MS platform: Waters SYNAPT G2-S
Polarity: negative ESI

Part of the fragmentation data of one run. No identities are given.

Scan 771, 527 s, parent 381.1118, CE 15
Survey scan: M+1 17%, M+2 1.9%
116.9315 [999]
131.0486 [439]
171.1382 [851]
178.0534 [482]
185.9646 [731]
196.0508 [773]
196.0594 [491]
202.0464 [585]
212.0492 [560]
213.0513 [414]
213.1516 [366]
237.0893 [463]
303.2186 [439]
340.0842 [902]
381.1134 [372]

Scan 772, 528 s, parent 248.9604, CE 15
122.0227 [999]
136.8999 [624]
148.9019 [811]
150.0176 [936]
159.8894 [749]
232.8296 [936]

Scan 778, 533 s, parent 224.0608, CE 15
97.2194 [833]
134.9213 [749]
147.0859 [999]
164.8692 [699]

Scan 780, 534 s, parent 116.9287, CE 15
70.8936 [338]
87.0236 [387]
99.9267 [999]
100.9219 [274]

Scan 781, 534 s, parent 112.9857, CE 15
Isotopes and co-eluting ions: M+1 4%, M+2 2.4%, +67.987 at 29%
99.9257 [999]

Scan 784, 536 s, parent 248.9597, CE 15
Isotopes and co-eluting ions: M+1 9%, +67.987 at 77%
60.4940 [999]
60.5394 [648]
60.5761 [459]
66.4448 [473]
96.9598 [702]
99.9260 [891]
181.0481 [648]

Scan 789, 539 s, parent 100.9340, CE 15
99.9241 [999]

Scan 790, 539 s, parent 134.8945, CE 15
127.7092 [999]

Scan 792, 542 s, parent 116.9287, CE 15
54.9272 [189]
91.8714 [324]
99.9236 [999]
100.9261 [158]
116.9276 [200]

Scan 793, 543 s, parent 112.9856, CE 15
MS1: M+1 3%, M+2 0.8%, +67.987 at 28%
99.9255 [999]
99.9299 [305]

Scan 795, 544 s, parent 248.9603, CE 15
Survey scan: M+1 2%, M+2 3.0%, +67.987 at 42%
148.0499 [334]
157.0685 [85]
174.8415 [95]
177.1313 [69]
189.0957 [118]
193.0714 [150]
204.1153 [75]
205.1227 [128]
205.1280 [68]
219.0847 [98]
220.0955 [59]
231.8230 [75]
233.2365 [111]
234.0051 [121]
234.1122 [999]
235.1109 [76]
235.1191 [307]
235.9991 [65]

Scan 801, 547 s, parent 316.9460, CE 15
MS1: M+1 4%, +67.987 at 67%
92.9178 [770]
98.9412 [203]
100.9247 [264]
112.9840 [999]
116.9297 [459]
142.8900 [270]
181.9805 [540]
199.8515 [270]
200.8477 [203]
200.9889 [216]
228.1149 [189]
229.8567 [203]
244.8892 [230]
272.7856 [299]
272.7928 [177]
274.0837 [270]
291.1793 [446]

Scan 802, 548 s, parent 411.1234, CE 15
96.9607 [271]
100.9269 [344]
100.9314 [249]
102.9483 [999]
107.0481 [699]
146.9375 [527]
162.9065 [798]
165.0190 [442]
210.8456 [314]
234.8318 [328]
293.0438 [285]
309.1864 [513]
325.2521 [299]
326.2383 [271]
337.2216 [257]
347.1601 [556]
393.1128 [556]
393.1212 [286]

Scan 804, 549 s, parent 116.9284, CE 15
59.9978 [242]
74.8959 [195]
78.9329 [451]
81.9341 [585]
86.1180 [287]
99.9265 [999]
99.9638 [646]
101.0434 [378]
101.9301 [183]
102.9254 [195]
106.0245 [183]
106.9109 [183]
116.9265 [280]

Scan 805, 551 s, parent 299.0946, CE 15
116.9284 [999]
125.0982 [599]
151.0378 [781]
155.1422 [291]
159.0005 [581]
184.0184 [472]
208.8651 [272]
211.2128 [599]
225.0271 [418]
233.0156 [291]
253.2511 [418]
281.2403 [926]
283.0412 [399]

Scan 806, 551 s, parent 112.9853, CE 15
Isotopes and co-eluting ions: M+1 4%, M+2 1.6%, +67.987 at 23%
99.9268 [999]

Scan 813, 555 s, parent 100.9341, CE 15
69.1774 [719]
100.9358 [999]

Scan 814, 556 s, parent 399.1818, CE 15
116.9290 [458]
117.9292 [562]
152.9656 [999]
172.8451 [354]
176.9291 [520]
178.0548 [791]
196.8708 [874]
225.8114 [458]
239.9851 [395]
249.2200 [479]
259.0128 [333]
309.1861 [333]
313.0882 [645]
343.2847 [458]
350.1519 [333]
358.2057 [624]
374.9492 [666]
382.1736 [354]

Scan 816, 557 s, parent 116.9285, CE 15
53.9296 [150]
81.0342 [119]
81.9439 [136]
96.0445 [95]
99.9253 [999]
100.0121 [110]
100.9212 [85]
116.9279 [281]

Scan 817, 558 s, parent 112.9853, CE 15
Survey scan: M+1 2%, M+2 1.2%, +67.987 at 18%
97.9314 [367]
99.2147 [210]
99.9260 [999]

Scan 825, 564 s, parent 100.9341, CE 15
83.9303 [719]
93.8961 [688]
100.9335 [999]

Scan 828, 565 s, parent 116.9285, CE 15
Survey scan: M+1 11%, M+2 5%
50.9773 [219]
54.9355 [80]
57.0117 [118]
76.9479 [118]
90.9113 [102]
94.9860 [235]
99.9258 [999]
100.9280 [85]
101.9225 [80]
104.0222 [80]
116.9286 [783]

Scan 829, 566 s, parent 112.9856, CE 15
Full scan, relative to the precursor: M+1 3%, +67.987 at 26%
61.5267 [207]
99.9224 [417]
99.9250 [999]

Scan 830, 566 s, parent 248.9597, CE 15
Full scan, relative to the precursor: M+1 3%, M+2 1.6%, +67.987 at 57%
160.3154 [594]
220.1019 [999]
232.8277 [918]

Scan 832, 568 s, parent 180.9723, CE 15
136.9113 [291]
143.8988 [999]
166.8620 [400]

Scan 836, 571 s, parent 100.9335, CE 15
99.9264 [999]

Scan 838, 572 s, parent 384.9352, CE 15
92.9196 [500]
108.9881 [416]
112.9851 [999]
113.9275 [874]
114.0216 [770]
116.9268 [728]
136.8973 [687]
137.8993 [895]
138.8968 [463]
144.9617 [458]
178.8543 [749]
207.0450 [375]
220.8596 [375]
225.8672 [479]
241.8853 [812]
273.0926 [395]
324.1373 [874]
339.1896 [416]

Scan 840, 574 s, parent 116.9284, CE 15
54.0180 [256]
61.0776 [87]
63.0089 [175]
63.9349 [180]
75.9754 [118]
83.9323 [82]
83.9815 [125]
97.0043 [131]
99.9252 [999]
100.9274 [82]
101.0743 [131]
116.9268 [289]

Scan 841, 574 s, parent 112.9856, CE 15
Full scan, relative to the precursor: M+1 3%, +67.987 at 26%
65.7814 [101]
70.2509 [127]
71.0795 [194]
78.7792 [107]
79.5065 [119]
89.9873 [127]
99.9256 [999]

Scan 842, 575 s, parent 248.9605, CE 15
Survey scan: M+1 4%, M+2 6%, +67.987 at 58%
108.0221 [242]
116.9279 [258]
143.8986 [306]
159.8934 [999]
177.9007 [290]

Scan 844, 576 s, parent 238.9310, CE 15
99.9279 [864]
127.0515 [378]
150.9149 [810]
160.0388 [891]
192.9946 [999]
206.0375 [567]
227.0598 [486]

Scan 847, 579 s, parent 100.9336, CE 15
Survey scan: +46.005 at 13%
100.9335 [999]

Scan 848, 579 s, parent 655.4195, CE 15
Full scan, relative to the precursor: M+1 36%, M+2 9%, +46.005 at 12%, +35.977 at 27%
102.9592 [326]
144.0011 [999]
176.9611 [315]
180.9044 [619]
183.0743 [293]
234.9858 [304]
248.9616 [673]
253.2570 [369]
258.1601 [901]
277.1767 [287]
277.1829 [321]
316.9513 [619]
393.7590 [945]
395.2365 [358]
536.6344 [554]
553.6553 [348]
570.6182 [358]
604.6018 [423]

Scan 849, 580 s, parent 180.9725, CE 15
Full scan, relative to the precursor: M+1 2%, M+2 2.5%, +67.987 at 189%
55.1746 [999]
106.3151 [375]
166.8643 [524]

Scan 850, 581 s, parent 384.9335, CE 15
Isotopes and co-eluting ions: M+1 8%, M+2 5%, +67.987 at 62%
102.9310 [532]
112.9855 [999]
116.9307 [644]
117.0521 [387]
118.9483 [596]
139.0027 [741]
164.0321 [532]
182.0105 [580]
199.8493 [499]
206.9003 [660]
229.1210 [403]
234.0713 [628]
250.0321 [854]
251.7633 [354]
272.7898 [338]
281.1769 [354]
319.1558 [354]
339.2020 [370]

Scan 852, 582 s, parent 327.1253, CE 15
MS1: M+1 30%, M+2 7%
61.0039 [39]
84.9395 [27]
99.9254 [132]
100.9317 [55]
100.9354 [100]
116.9283 [999]
117.9286 [83]
118.9328 [35]
158.9372 [23]
165.8989 [24]
198.1932 [23]
213.1872 [41]
265.1266 [55]
267.0396 [28]
283.1273 [46]
283.1366 [242]
292.8307 [29]
327.1252 [383]

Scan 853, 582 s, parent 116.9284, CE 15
83.9297 [86]
99.9249 [999]
101.9270 [108]
116.9285 [802]

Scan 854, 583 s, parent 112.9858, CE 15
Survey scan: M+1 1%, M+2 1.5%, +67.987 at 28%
99.9252 [999]

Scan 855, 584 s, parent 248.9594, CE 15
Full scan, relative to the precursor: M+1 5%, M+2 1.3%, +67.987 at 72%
148.8977 [718]
173.9666 [999]
203.0453 [468]
232.8293 [468]

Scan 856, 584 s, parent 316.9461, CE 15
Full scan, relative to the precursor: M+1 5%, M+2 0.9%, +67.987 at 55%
68.9958 [586]
97.9314 [465]
112.9844 [379]
112.9901 [276]
115.0327 [310]
116.9315 [362]
159.0562 [258]
171.9499 [276]
243.1525 [999]
254.9718 [327]
276.0673 [291]

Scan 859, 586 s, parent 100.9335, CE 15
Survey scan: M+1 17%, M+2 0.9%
84.9313 [999]

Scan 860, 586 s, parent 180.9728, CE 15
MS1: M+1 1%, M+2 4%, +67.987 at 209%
97.9308 [999]
100.9325 [999]
138.0341 [999]

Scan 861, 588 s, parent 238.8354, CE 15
57.0816 [863]
83.9309 [999]
115.9206 [727]
116.9195 [999]
116.9296 [727]
123.0089 [727]
130.9919 [863]
132.9067 [908]
141.0555 [727]
149.9122 [817]
150.9163 [681]
169.0780 [636]
192.9453 [636]
199.0636 [908]
229.8552 [817]

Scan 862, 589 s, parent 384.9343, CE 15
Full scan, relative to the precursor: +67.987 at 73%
92.9188 [213]
112.9866 [148]
116.9291 [176]
136.9114 [629]
138.9115 [999]
156.0756 [268]
161.9908 [222]
165.0150 [240]
169.9304 [305]
203.0316 [139]
216.8883 [130]
234.0686 [287]
296.7700 [166]
342.3011 [379]

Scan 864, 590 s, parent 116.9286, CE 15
53.0247 [190]
60.0666 [392]
63.9392 [126]
90.9204 [95]
99.9255 [892]
105.8639 [196]
112.0456 [101]
116.9286 [999]

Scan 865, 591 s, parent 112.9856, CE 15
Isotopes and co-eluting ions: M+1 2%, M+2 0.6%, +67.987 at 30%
51.7004 [106]
97.9305 [383]
99.9256 [999]

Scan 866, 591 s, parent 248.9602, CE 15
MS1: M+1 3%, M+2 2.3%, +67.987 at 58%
125.9302 [886]
138.0914 [999]
219.8588 [547]
233.9939 [283]

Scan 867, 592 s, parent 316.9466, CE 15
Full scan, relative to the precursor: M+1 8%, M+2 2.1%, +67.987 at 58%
92.9199 [701]
92.9969 [298]
112.9855 [510]
116.9271 [263]
116.9307 [919]
117.9286 [786]
134.9830 [572]
138.9087 [978]
183.0139 [446]
218.0883 [765]
237.1147 [935]
258.1167 [999]
260.1269 [319]
272.9985 [404]

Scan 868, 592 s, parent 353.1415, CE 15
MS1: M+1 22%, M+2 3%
99.9251 [187]
100.0333 [446]
116.9280 [999]
131.9427 [178]
142.9770 [330]
154.9455 [125]
216.8860 [428]
217.8354 [134]
218.9942 [375]
222.8381 [134]
268.1566 [152]
278.7363 [312]
283.9725 [161]
285.2377 [321]
293.8050 [196]
309.1475 [161]
318.8084 [161]
329.2421 [205]

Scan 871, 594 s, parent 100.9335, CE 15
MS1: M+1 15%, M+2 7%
81.9427 [508]
83.9310 [736]
100.9328 [999]

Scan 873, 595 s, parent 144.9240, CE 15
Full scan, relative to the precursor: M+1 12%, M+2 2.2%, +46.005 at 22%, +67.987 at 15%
113.1832 [999]

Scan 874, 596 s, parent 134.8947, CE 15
99.9240 [464]
99.9284 [999]

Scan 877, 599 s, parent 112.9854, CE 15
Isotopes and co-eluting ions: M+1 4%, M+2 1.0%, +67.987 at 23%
51.7510 [131]
99.9256 [999]
104.1768 [184]

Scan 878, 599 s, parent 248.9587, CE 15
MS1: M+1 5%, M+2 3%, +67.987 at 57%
112.9865 [618]
160.1630 [777]
167.0329 [999]
183.1385 [955]

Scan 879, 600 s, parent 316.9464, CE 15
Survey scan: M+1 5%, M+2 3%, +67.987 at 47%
99.9257 [423]
112.9874 [661]
116.9282 [970]
135.8957 [367]
181.1533 [999]
205.1657 [397]
208.8650 [294]
228.8953 [470]
240.8293 [367]

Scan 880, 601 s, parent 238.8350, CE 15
99.9246 [361]
115.9200 [999]
116.9173 [183]
116.9218 [320]
116.9275 [181]
117.9525 [177]
148.0394 [159]
148.8977 [234]
175.8980 [287]
181.0337 [191]
185.0041 [276]
196.0655 [255]
197.0543 [149]
207.0394 [319]

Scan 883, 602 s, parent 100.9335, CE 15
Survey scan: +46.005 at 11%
51.1306 [500]
56.2498 [764]
100.9345 [999]

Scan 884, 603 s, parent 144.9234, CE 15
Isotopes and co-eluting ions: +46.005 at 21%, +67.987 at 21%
112.2398 [999]

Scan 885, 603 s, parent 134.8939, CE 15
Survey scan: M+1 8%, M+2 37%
64.7372 [624]
93.0339 [999]
99.9255 [958]

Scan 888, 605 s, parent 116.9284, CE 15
64.0257 [92]
67.9522 [324]
88.9714 [121]
91.8842 [395]
99.9260 [999]
100.9269 [373]
116.9289 [313]

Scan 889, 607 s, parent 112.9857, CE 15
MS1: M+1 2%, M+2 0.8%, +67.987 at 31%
99.9257 [999]
99.9342 [868]
109.4756 [657]

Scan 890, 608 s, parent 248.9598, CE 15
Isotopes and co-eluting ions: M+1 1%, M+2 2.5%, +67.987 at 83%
112.9985 [230]
144.0451 [384]
159.8921 [999]
177.8596 [369]
202.9669 [230]
205.1563 [522]
234.1184 [446]

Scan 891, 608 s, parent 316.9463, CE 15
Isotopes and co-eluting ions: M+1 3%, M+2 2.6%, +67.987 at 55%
92.9199 [177]
112.9865 [999]
113.9431 [136]
123.0052 [347]
176.9283 [143]
200.8479 [136]
224.9832 [156]
238.9532 [129]

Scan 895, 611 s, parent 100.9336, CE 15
59.7674 [328]
83.9296 [999]

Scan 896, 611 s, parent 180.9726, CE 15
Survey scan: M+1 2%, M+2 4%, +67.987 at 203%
115.9217 [999]

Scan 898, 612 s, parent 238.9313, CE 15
87.0082 [447]
99.9243 [231]
115.9194 [999]
115.9241 [849]
165.0179 [262]
191.9519 [247]
224.0824 [324]

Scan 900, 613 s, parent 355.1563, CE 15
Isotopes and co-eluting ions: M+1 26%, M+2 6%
84.9385 [81]
99.9258 [190]
100.9256 [30]
100.9341 [160]
116.9283 [999]
117.9284 [155]
118.9277 [37]
225.2218 [55]
269.2097 [29]
291.1446 [34]
293.1582 [92]
294.1599 [47]
311.1677 [238]
312.1583 [28]
312.1703 [125]
337.1460 [29]
338.1497 [23]
355.1563 [999]

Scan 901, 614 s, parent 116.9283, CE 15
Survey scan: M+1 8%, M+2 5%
76.8734 [259]
99.9257 [999]
99.9301 [139]
116.9290 [767]

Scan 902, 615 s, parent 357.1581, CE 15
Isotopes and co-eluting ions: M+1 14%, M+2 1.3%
71.9495 [192]
100.9343 [305]
112.9362 [367]
116.9294 [468]
117.0284 [164]
117.9288 [999]
118.9275 [457]
119.9337 [145]
136.8946 [384]
152.1790 [192]
206.9043 [474]
229.0657 [226]
270.2175 [220]
291.1978 [135]
295.1535 [152]
310.1532 [226]
313.1649 [371]
357.1606 [734]

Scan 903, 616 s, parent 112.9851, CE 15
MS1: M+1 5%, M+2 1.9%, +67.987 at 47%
50.9489 [999]
68.1205 [545]
99.9260 [397]
99.9299 [987]

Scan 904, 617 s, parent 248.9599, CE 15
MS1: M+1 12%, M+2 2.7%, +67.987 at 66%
92.0232 [674]
104.0653 [325]
112.9764 [627]
143.8968 [697]
159.8897 [441]
182.0810 [999]

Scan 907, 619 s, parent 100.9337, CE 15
100.9247 [384]
100.9336 [999]

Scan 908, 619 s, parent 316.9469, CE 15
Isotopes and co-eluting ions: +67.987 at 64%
114.9329 [307]
116.9282 [999]
146.0701 [239]
217.9616 [188]
250.0331 [145]
300.0883 [256]

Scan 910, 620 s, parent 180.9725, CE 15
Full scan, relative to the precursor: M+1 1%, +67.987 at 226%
116.9303 [999]
